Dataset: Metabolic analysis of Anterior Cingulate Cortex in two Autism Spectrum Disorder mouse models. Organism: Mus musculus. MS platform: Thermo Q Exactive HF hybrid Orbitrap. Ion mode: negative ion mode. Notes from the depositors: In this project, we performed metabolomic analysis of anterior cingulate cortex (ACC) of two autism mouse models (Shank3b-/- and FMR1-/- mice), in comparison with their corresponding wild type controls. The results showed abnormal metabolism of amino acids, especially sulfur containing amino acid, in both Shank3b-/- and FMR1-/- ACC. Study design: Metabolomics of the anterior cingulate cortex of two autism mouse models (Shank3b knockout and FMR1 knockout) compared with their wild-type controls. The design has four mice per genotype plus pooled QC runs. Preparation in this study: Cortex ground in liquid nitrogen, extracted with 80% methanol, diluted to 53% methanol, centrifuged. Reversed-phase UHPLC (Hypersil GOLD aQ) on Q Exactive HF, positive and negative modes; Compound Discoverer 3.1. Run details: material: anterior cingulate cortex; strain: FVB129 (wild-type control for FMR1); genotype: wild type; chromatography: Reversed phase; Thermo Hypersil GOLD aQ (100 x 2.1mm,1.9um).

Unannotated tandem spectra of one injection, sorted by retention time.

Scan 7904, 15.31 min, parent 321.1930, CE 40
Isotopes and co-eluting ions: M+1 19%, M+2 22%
m/z: 321.1928 Int.: 1.000 | m/z: 303.1824 Int.: 0.404
m/z: 76.9703 Int.: 0.382 | m/z: 302.2837 Int.: 0.116
m/z: 150.9892 Int.: 0.091 | m/z: 94.9810 Int.: 0.076
m/z: 305.1618 Int.: 0.071 | m/z: 287.1521 Int.: 0.038
m/z: 228.9578 Int.: 0.035 | m/z: 304.1831 Int.: 0.034
m/z: 134.9946 Int.: 0.033 | m/z: 56.0805 Int.: 0.031
m/z: 98.8518 Int.: 0.030 | m/z: 240.1281 Int.: 0.029

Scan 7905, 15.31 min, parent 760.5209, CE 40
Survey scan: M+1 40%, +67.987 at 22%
m/z: 78.9592 Int.: 1.000 | m/z: 255.2335 Int.: 0.979
m/z: 327.2348 Int.: 0.789 | m/z: 152.9958 Int.: 0.685
m/z: 673.4798 Int.: 0.663 | m/z: 760.5159 Int.: 0.482
m/z: 281.2490 Int.: 0.392 | m/z: 391.2267 Int.: 0.311
m/z: 253.2186 Int.: 0.268 | m/z: 283.2422 Int.: 0.209
m/z: 59.0140 Int.: 0.187 | m/z: 418.8615 Int.: 0.166
m/z: 302.2903 Int.: 0.151 | m/z: 409.2342 Int.: 0.149

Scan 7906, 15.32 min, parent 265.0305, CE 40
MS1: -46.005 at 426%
m/z: 133.0094 Int.: 1.000 | m/z: 265.0327 Int.: 0.285
m/z: 96.9603 Int.: 0.193 | m/z: 131.0135 Int.: 0.125
m/z: 221.0228 Int.: 0.121

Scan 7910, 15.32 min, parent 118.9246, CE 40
m/z: 118.9246 Int.: 1.000 | m/z: 101.9244 Int.: 0.035
m/z: 99.9260 Int.: 0.024 | m/z: 81.9748 Int.: 0.010

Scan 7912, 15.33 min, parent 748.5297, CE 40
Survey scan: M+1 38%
m/z: 303.2331 Int.: 1.000 | m/z: 748.5225 Int.: 0.549
m/z: 78.9595 Int.: 0.543 | m/z: 255.2332 Int.: 0.264
m/z: 282.2531 Int.: 0.199 | m/z: 281.2503 Int.: 0.192
m/z: 256.2368 Int.: 0.181 | m/z: 152.9959 Int.: 0.180
m/z: 451.4278 Int.: 0.173 | m/z: 283.2648 Int.: 0.160
m/z: 202.1982 Int.: 0.158 | m/z: 145.0579 Int.: 0.149
m/z: 305.1323 Int.: 0.142 | m/z: 123.1332 Int.: 0.139

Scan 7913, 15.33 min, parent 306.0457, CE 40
m/z: 174.0246 Int.: 1.000 | m/z: 175.0214 Int.: 0.997
m/z: 288.0362 Int.: 0.839 | m/z: 302.2820 Int.: 0.694
m/z: 235.7744 Int.: 0.333 | m/z: 239.7713 Int.: 0.300
m/z: 259.9717 Int.: 0.267 | m/z: 73.9899 Int.: 0.256

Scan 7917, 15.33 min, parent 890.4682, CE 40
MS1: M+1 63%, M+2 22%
m/z: 78.9593 Int.: 1.000 | m/z: 302.3077 Int.: 0.519
m/z: 283.2651 Int.: 0.361 | m/z: 99.9262 Int.: 0.290
m/z: 196.8953 Int.: 0.263 | m/z: 546.2302 Int.: 0.259
m/z: 152.9973 Int.: 0.224 | m/z: 129.9041 Int.: 0.199
m/z: 255.2363 Int.: 0.177 | m/z: 149.1318 Int.: 0.165
m/z: 172.9493 Int.: 0.156 | m/z: 115.9210 Int.: 0.148
m/z: 365.8376 Int.: 0.146

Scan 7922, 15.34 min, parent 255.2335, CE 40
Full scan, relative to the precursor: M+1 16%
m/z: 255.2336 Int.: 1.000 | m/z: 255.2999 Int.: 0.014
m/z: 255.1482 Int.: 0.005

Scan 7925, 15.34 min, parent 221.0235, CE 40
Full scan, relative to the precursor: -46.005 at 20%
m/z: 221.0238 Int.: 1.000 | m/z: 89.0027 Int.: 0.123
m/z: 87.0070 Int.: 0.037 | m/z: 203.0143 Int.: 0.034
m/z: 162.9502 Int.: 0.033 | m/z: 177.0174 Int.: 0.031

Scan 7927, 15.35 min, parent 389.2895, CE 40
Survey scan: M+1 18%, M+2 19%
m/z: 105.0176 Int.: 1.000 | m/z: 302.2904 Int.: 0.953
m/z: 145.0294 Int.: 0.879 | m/z: 283.2639 Int.: 0.746
m/z: 144.0334 Int.: 0.252 | m/z: 361.2177 Int.: 0.247
m/z: 168.0850 Int.: 0.206 | m/z: 76.9996 Int.: 0.203

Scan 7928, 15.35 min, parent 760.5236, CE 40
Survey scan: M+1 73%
m/z: 255.2338 Int.: 1.000 | m/z: 78.9593 Int.: 0.990
m/z: 673.4797 Int.: 0.695 | m/z: 327.2331 Int.: 0.653
m/z: 302.2901 Int.: 0.582 | m/z: 152.9963 Int.: 0.517
m/z: 281.2498 Int.: 0.373 | m/z: 391.2242 Int.: 0.347
m/z: 283.2433 Int.: 0.282 | m/z: 760.5150 Int.: 0.250
m/z: 69.0455 Int.: 0.137

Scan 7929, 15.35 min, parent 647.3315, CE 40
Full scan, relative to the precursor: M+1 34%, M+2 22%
m/z: 647.3279 Int.: 1.000 | m/z: 391.1245 Int.: 0.338
m/z: 433.0063 Int.: 0.313 | m/z: 80.0148 Int.: 0.294
m/z: 127.0636 Int.: 0.281

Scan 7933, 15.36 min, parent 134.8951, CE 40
m/z: 134.8950 Int.: 1.000 | m/z: 99.9263 Int.: 0.052
m/z: 120.9770 Int.: 0.016 | m/z: 93.0350 Int.: 0.011
m/z: 70.8767 Int.: 0.008

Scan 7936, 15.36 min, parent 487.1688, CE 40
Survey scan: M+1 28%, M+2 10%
m/z: 487.1671 Int.: 1.000 | m/z: 302.3118 Int.: 0.237
m/z: 242.9464 Int.: 0.160 | m/z: 455.1423 Int.: 0.155
m/z: 423.1167 Int.: 0.145 | m/z: 328.7972 Int.: 0.124
m/z: 473.1579 Int.: 0.123 | m/z: 246.2052 Int.: 0.103

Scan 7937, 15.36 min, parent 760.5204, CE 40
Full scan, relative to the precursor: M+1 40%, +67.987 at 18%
m/z: 78.9592 Int.: 1.000 | m/z: 255.2341 Int.: 0.953
m/z: 673.4785 Int.: 0.658 | m/z: 327.2328 Int.: 0.632
m/z: 152.9963 Int.: 0.579 | m/z: 302.3076 Int.: 0.417
m/z: 760.5267 Int.: 0.370 | m/z: 281.2488 Int.: 0.281
m/z: 391.2253 Int.: 0.262 | m/z: 384.9501 Int.: 0.171
m/z: 283.2438 Int.: 0.165 | m/z: 437.4046 Int.: 0.159
m/z: 530.8165 Int.: 0.159 | m/z: 152.0114 Int.: 0.157

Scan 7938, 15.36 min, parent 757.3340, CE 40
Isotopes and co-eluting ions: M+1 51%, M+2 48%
m/z: 115.9211 Int.: 1.000 | m/z: 130.9446 Int.: 0.481
m/z: 302.2975 Int.: 0.219 | m/z: 54.0798 Int.: 0.103
m/z: 523.3934 Int.: 0.103 | m/z: 696.1288 Int.: 0.099
m/z: 243.7769 Int.: 0.091 | m/z: 185.9323 Int.: 0.089

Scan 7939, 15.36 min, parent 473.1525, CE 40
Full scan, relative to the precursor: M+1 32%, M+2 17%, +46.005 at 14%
m/z: 473.1525 Int.: 1.000 | m/z: 302.3078 Int.: 0.190
m/z: 423.1168 Int.: 0.180 | m/z: 228.9297 Int.: 0.171
m/z: 441.1286 Int.: 0.113 | m/z: 310.0680 Int.: 0.096
m/z: 284.9409 Int.: 0.093 | m/z: 213.9301 Int.: 0.092
m/z: 274.9806 Int.: 0.089 | m/z: 313.9380 Int.: 0.084
m/z: 425.0887 Int.: 0.074

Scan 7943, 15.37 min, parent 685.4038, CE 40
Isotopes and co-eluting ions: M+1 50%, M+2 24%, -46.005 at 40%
m/z: 381.1602 Int.: 1.000 | m/z: 625.3809 Int.: 0.548
m/z: 363.1498 Int.: 0.362 | m/z: 441.1237 Int.: 0.089
m/z: 423.1187 Int.: 0.072 | m/z: 302.2936 Int.: 0.063
m/z: 365.1292 Int.: 0.053 | m/z: 459.1344 Int.: 0.049
m/z: 210.9563 Int.: 0.046

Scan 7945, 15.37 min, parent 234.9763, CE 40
m/z: 59.0140 Int.: 1.000 | m/z: 207.9528 Int.: 0.043

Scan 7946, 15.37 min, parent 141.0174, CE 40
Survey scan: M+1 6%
m/z: 59.0140 Int.: 1.000 | m/z: 102.0612 Int.: 0.192

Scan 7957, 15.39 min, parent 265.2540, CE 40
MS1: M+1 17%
m/z: 265.2545 Int.: 1.000 | m/z: 133.0098 Int.: 0.165
m/z: 96.9602 Int.: 0.075 | m/z: 221.0246 Int.: 0.034
m/z: 213.2360 Int.: 0.028 | m/z: 72.9960 Int.: 0.025
m/z: 59.0139 Int.: 0.023

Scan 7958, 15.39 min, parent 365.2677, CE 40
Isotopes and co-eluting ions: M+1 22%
m/z: 283.2650 Int.: 1.000 | m/z: 365.2673 Int.: 0.286
m/z: 59.0140 Int.: 0.175 | m/z: 302.2846 Int.: 0.069

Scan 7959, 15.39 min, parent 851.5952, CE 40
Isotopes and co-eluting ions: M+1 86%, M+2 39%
m/z: 607.3741 Int.: 1.000 | m/z: 851.5960 Int.: 0.651
m/z: 302.2732 Int.: 0.323 | m/z: 363.1489 Int.: 0.214
m/z: 591.3430 Int.: 0.194 | m/z: 437.1690 Int.: 0.171
m/z: 283.2646 Int.: 0.161 | m/z: 128.9576 Int.: 0.112
m/z: 381.4103 Int.: 0.108 | m/z: 211.1110 Int.: 0.107
m/z: 115.9215 Int.: 0.105

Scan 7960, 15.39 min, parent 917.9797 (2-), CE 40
m/z: 917.9783 Int.: 1.000 | m/z: 290.0892 Int.: 0.217
m/z: 283.2654 Int.: 0.192 | m/z: 1544.8430 Int.: 0.124
m/z: 1545.8602 Int.: 0.092 | m/z: 1419.4607 Int.: 0.088
m/z: 255.2330 Int.: 0.085 | m/z: 808.7642 Int.: 0.084
m/z: 152.9960 Int.: 0.081 | m/z: 728.3965 Int.: 0.080
m/z: 1279.3949 Int.: 0.080 | m/z: 228.1464 Int.: 0.078
m/z: 622.2759 Int.: 0.078 | m/z: 900.8845 Int.: 0.075

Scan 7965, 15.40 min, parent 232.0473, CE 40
m/z: 232.0474 Int.: 1.000 | m/z: 59.0140 Int.: 0.478
m/z: 142.9247 Int.: 0.097 | m/z: 59.0596 Int.: 0.081
m/z: 176.9164 Int.: 0.080

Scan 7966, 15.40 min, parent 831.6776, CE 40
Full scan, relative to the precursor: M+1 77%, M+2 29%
m/z: 283.2650 Int.: 1.000

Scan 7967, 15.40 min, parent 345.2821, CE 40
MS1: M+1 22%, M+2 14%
m/z: 197.9722 Int.: 1.000 | m/z: 64.0673 Int.: 0.910
m/z: 50.0606 Int.: 0.910 | m/z: 191.9123 Int.: 0.902

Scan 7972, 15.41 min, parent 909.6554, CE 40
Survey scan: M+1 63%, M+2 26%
m/z: 381.1599 Int.: 1.000 | m/z: 625.3826 Int.: 0.727
m/z: 363.1491 Int.: 0.293 | m/z: 302.3030 Int.: 0.120
m/z: 283.2661 Int.: 0.105 | m/z: 210.9568 Int.: 0.068
m/z: 212.9359 Int.: 0.042 | m/z: 369.7867 Int.: 0.041

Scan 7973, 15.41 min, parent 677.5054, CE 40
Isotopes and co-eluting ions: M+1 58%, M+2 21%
m/z: 283.2650 Int.: 1.000

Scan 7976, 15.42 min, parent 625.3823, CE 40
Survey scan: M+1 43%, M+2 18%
m/z: 381.1601 Int.: 1.000 | m/z: 363.1496 Int.: 0.322
m/z: 625.3823 Int.: 0.214 | m/z: 365.1293 Int.: 0.078
m/z: 210.9562 Int.: 0.067 | m/z: 565.5403 Int.: 0.049

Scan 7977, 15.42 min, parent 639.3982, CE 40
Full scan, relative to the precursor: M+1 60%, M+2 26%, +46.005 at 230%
m/z: 395.1755 Int.: 1.000 | m/z: 363.1504 Int.: 0.318
m/z: 639.3990 Int.: 0.264 | m/z: 302.3031 Int.: 0.062
m/z: 379.1438 Int.: 0.047 | m/z: 395.2346 Int.: 0.041

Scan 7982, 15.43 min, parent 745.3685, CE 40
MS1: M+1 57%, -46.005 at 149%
m/z: 685.3448 Int.: 1.000 | m/z: 302.2853 Int.: 0.929
m/z: 501.0901 Int.: 0.771 | m/z: 281.2510 Int.: 0.360
m/z: 482.1459 Int.: 0.270 | m/z: 66.9254 Int.: 0.198
m/z: 73.9434 Int.: 0.189

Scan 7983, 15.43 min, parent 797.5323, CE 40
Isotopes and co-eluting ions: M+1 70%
m/z: 302.3026 Int.: 1.000 | m/z: 797.5274 Int.: 0.757
m/z: 303.2343 Int.: 0.750 | m/z: 283.2650 Int.: 0.430
m/z: 548.0239 Int.: 0.262 | m/z: 78.9593 Int.: 0.244
m/z: 375.1007 Int.: 0.234 | m/z: 145.0760 Int.: 0.234
m/z: 275.7611 Int.: 0.227 | m/z: 399.2734 Int.: 0.222
m/z: 225.1400 Int.: 0.217

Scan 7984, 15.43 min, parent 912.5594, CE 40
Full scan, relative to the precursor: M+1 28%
m/z: 78.9591 Int.: 1.000 | m/z: 383.1571 Int.: 0.797
m/z: 628.3834 Int.: 0.694 | m/z: 912.5613 Int.: 0.677
m/z: 627.3755 Int.: 0.592 | m/z: 152.9965 Int.: 0.497
m/z: 283.2655 Int.: 0.467 | m/z: 381.1590 Int.: 0.442
m/z: 172.9494 Int.: 0.438 | m/z: 71.9992 Int.: 0.347
m/z: 78.8854 Int.: 0.310

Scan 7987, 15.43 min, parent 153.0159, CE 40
m/z: 133.0096 Int.: 1.000 | m/z: 153.0163 Int.: 0.179
m/z: 78.9595 Int.: 0.044

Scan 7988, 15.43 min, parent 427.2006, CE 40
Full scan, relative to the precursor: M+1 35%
m/z: 182.9791 Int.: 1.000 | m/z: 168.9636 Int.: 0.522
m/z: 427.2049 Int.: 0.306 | m/z: 395.1758 Int.: 0.238
m/z: 363.1499 Int.: 0.083 | m/z: 224.9721 Int.: 0.065
m/z: 302.3045 Int.: 0.057 | m/z: 154.9478 Int.: 0.044
m/z: 402.9351 Int.: 0.042

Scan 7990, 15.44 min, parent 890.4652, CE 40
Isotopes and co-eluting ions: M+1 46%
m/z: 78.9593 Int.: 1.000 | m/z: 302.2928 Int.: 0.532
m/z: 283.2654 Int.: 0.528 | m/z: 890.4618 Int.: 0.481
m/z: 872.4420 Int.: 0.295 | m/z: 196.8953 Int.: 0.295
m/z: 816.5335 Int.: 0.251 | m/z: 179.8931 Int.: 0.248
m/z: 99.9255 Int.: 0.207 | m/z: 115.9211 Int.: 0.204
m/z: 196.0393 Int.: 0.182 | m/z: 864.3257 Int.: 0.170
m/z: 455.8736 Int.: 0.158 | m/z: 472.2518 Int.: 0.157

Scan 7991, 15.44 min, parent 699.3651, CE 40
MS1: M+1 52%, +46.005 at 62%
m/z: 699.3652 Int.: 1.000 | m/z: 395.1729 Int.: 0.225
m/z: 455.1417 Int.: 0.218 | m/z: 639.3962 Int.: 0.178
m/z: 302.2762 Int.: 0.145 | m/z: 302.3119 Int.: 0.134
m/z: 82.0833 Int.: 0.086 | m/z: 461.7619 Int.: 0.084
m/z: 78.9599 Int.: 0.083 | m/z: 513.9736 Int.: 0.082
m/z: 333.2500 Int.: 0.081 | m/z: 63.9410 Int.: 0.078
m/z: 143.1040 Int.: 0.074

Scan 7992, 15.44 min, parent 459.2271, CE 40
m/z: 283.2653 Int.: 1.000 | m/z: 459.2253 Int.: 0.768
m/z: 59.0141 Int.: 0.533 | m/z: 302.2911 Int.: 0.316
m/z: 214.9145 Int.: 0.161 | m/z: 175.0231 Int.: 0.079
m/z: 399.1624 Int.: 0.079 | m/z: 55.9839 Int.: 0.073
m/z: 101.1361 Int.: 0.071 | m/z: 111.8930 Int.: 0.068
m/z: 248.1541 Int.: 0.068

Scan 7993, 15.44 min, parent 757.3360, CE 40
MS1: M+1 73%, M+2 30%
m/z: 115.9210 Int.: 1.000 | m/z: 130.9450 Int.: 0.401
m/z: 302.2828 Int.: 0.272 | m/z: 283.2644 Int.: 0.123
m/z: 238.1734 Int.: 0.086 | m/z: 454.8406 Int.: 0.073
m/z: 172.8293 Int.: 0.072 | m/z: 54.0543 Int.: 0.070
m/z: 58.9487 Int.: 0.063

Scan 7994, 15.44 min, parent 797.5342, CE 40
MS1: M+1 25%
m/z: 303.2337 Int.: 1.000 | m/z: 797.5269 Int.: 0.934
m/z: 302.2957 Int.: 0.794 | m/z: 283.2646 Int.: 0.491
m/z: 243.0092 Int.: 0.285 | m/z: 66.9504 Int.: 0.236
m/z: 243.7887 Int.: 0.227 | m/z: 150.1252 Int.: 0.224

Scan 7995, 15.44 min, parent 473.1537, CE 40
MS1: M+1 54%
m/z: 473.1519 Int.: 1.000 | m/z: 228.9299 Int.: 0.216
m/z: 423.1136 Int.: 0.153 | m/z: 455.1402 Int.: 0.122
m/z: 270.9230 Int.: 0.081 | m/z: 283.2623 Int.: 0.076
m/z: 441.1279 Int.: 0.070 | m/z: 425.0960 Int.: 0.065
m/z: 53.8975 Int.: 0.054

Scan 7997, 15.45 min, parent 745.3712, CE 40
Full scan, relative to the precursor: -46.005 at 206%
m/z: 685.3458 Int.: 1.000 | m/z: 302.2832 Int.: 0.859
m/z: 501.0923 Int.: 0.713 | m/z: 170.8893 Int.: 0.288
m/z: 242.8953 Int.: 0.222 | m/z: 280.2933 Int.: 0.212

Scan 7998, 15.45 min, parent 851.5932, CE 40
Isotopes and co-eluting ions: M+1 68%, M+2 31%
m/z: 607.3735 Int.: 1.000 | m/z: 851.5948 Int.: 0.634
m/z: 363.1504 Int.: 0.305 | m/z: 591.3388 Int.: 0.240
m/z: 302.2798 Int.: 0.206 | m/z: 437.1668 Int.: 0.143
m/z: 284.2684 Int.: 0.139 | m/z: 115.9212 Int.: 0.111
m/z: 285.7426 Int.: 0.108 | m/z: 78.9595 Int.: 0.100
m/z: 94.8891 Int.: 0.094

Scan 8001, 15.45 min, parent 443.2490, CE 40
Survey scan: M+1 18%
m/z: 359.1553 Int.: 1.000 | m/z: 427.2192 Int.: 0.408
m/z: 443.2461 Int.: 0.157 | m/z: 302.2819 Int.: 0.075
m/z: 77.9116 Int.: 0.053 | m/z: 286.7506 Int.: 0.053
m/z: 212.1714 Int.: 0.051 | m/z: 164.8273 Int.: 0.050

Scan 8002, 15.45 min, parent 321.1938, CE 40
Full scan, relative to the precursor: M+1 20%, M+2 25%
m/z: 321.1929 Int.: 1.000 | m/z: 76.9702 Int.: 0.432
m/z: 303.1819 Int.: 0.352 | m/z: 302.2781 Int.: 0.104
m/z: 94.9809 Int.: 0.100 | m/z: 150.9899 Int.: 0.098
m/z: 74.9907 Int.: 0.042 | m/z: 227.0997 Int.: 0.035
m/z: 134.9936 Int.: 0.033 | m/z: 305.1628 Int.: 0.032
m/z: 152.9684 Int.: 0.032 | m/z: 140.0799 Int.: 0.029

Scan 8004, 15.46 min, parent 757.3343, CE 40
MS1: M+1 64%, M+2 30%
m/z: 115.9210 Int.: 1.000 | m/z: 130.9446 Int.: 0.446
m/z: 283.2649 Int.: 0.156 | m/z: 302.2984 Int.: 0.097
m/z: 172.9600 Int.: 0.080 | m/z: 333.7524 Int.: 0.077
m/z: 116.8475 Int.: 0.071

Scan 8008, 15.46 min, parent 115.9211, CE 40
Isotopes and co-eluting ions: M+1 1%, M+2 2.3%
m/z: 115.9210 Int.: 1.000 | m/z: 99.9261 Int.: 0.390

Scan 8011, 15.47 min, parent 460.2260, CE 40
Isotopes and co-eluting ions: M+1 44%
m/z: 460.2238 Int.: 1.000 | m/z: 59.0141 Int.: 0.667
m/z: 283.2656 Int.: 0.643 | m/z: 302.2815 Int.: 0.332
m/z: 284.2689 Int.: 0.185 | m/z: 118.1272 Int.: 0.112

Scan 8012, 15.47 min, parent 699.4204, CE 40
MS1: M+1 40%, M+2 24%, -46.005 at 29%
m/z: 302.2925 Int.: 1.000 | m/z: 395.1775 Int.: 0.514
m/z: 455.1414 Int.: 0.501 | m/z: 363.1506 Int.: 0.360
m/z: 423.1138 Int.: 0.346 | m/z: 639.3929 Int.: 0.319
m/z: 73.8998 Int.: 0.272 | m/z: 592.8131 Int.: 0.266
m/z: 628.6896 Int.: 0.246 | m/z: 198.1861 Int.: 0.234
m/z: 149.1311 Int.: 0.233 | m/z: 129.9112 Int.: 0.211
m/z: 57.0803 Int.: 0.183

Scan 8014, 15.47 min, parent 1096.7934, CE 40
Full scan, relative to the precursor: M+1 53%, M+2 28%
m/z: 790.5437 Int.: 1.000 | m/z: 302.2981 Int.: 0.337
m/z: 283.2649 Int.: 0.314 | m/z: 327.2327 Int.: 0.260
m/z: 78.9591 Int.: 0.138 | m/z: 469.9051 Int.: 0.098
m/z: 945.4362 Int.: 0.085 | m/z: 290.3433 Int.: 0.080
m/z: 272.9788 Int.: 0.075

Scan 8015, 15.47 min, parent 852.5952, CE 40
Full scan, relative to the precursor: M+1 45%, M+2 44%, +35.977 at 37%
m/z: 608.3719 Int.: 1.000 | m/z: 852.6013 Int.: 0.901
m/z: 607.3690 Int.: 0.487 | m/z: 302.3072 Int.: 0.441
m/z: 570.2714 Int.: 0.188 | m/z: 363.1468 Int.: 0.187
m/z: 364.1483 Int.: 0.176 | m/z: 343.4123 Int.: 0.173
m/z: 69.0911 Int.: 0.152 | m/z: 215.8891 Int.: 0.141

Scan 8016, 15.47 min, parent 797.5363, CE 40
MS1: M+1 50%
m/z: 302.3033 Int.: 1.000 | m/z: 303.2325 Int.: 0.856
m/z: 797.5291 Int.: 0.807 | m/z: 283.2656 Int.: 0.495
m/z: 78.9594 Int.: 0.420 | m/z: 750.6455 Int.: 0.245
m/z: 65.9078 Int.: 0.232 | m/z: 277.6918 Int.: 0.209

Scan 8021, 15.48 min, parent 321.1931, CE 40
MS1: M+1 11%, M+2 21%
m/z: 321.1927 Int.: 1.000 | m/z: 76.9703 Int.: 0.483
m/z: 303.1820 Int.: 0.434 | m/z: 150.9894 Int.: 0.115
m/z: 302.2943 Int.: 0.089 | m/z: 94.9810 Int.: 0.064
m/z: 305.1602 Int.: 0.061 | m/z: 287.1508 Int.: 0.045
m/z: 134.9940 Int.: 0.041 | m/z: 289.0337 Int.: 0.038

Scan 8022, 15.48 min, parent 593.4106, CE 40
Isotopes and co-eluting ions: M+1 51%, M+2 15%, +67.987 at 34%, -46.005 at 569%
m/z: 302.2894 Int.: 1.000 | m/z: 94.9374 Int.: 0.301
m/z: 447.8117 Int.: 0.275 | m/z: 102.0198 Int.: 0.241

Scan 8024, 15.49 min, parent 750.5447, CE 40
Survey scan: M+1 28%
m/z: 303.2329 Int.: 1.000 | m/z: 302.2970 Int.: 0.315
m/z: 78.9591 Int.: 0.283 | m/z: 70.0793 Int.: 0.260
m/z: 630.8807 Int.: 0.253 | m/z: 315.7182 Int.: 0.243
m/z: 246.2051 Int.: 0.218 | m/z: 106.0763 Int.: 0.207

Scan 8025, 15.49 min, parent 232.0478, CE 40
m/z: 232.0477 Int.: 1.000 | m/z: 59.0140 Int.: 0.834
m/z: 172.9572 Int.: 0.148 | m/z: 86.8776 Int.: 0.146

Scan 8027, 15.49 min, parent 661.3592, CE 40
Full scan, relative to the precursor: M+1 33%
m/z: 302.2771 Int.: 1.000 | m/z: 302.3191 Int.: 0.558
m/z: 88.5011 Int.: 0.365 | m/z: 539.1433 Int.: 0.351
m/z: 148.5054 Int.: 0.349 | m/z: 55.2541 Int.: 0.323
m/z: 252.4127 Int.: 0.313

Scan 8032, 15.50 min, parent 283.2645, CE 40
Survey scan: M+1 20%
m/z: 283.2649 Int.: 1.000 | m/z: 283.3419 Int.: 0.014
m/z: 283.1671 Int.: 0.007

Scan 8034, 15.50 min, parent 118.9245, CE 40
m/z: 118.9246 Int.: 1.000 | m/z: 101.9240 Int.: 0.047
m/z: 99.9264 Int.: 0.027
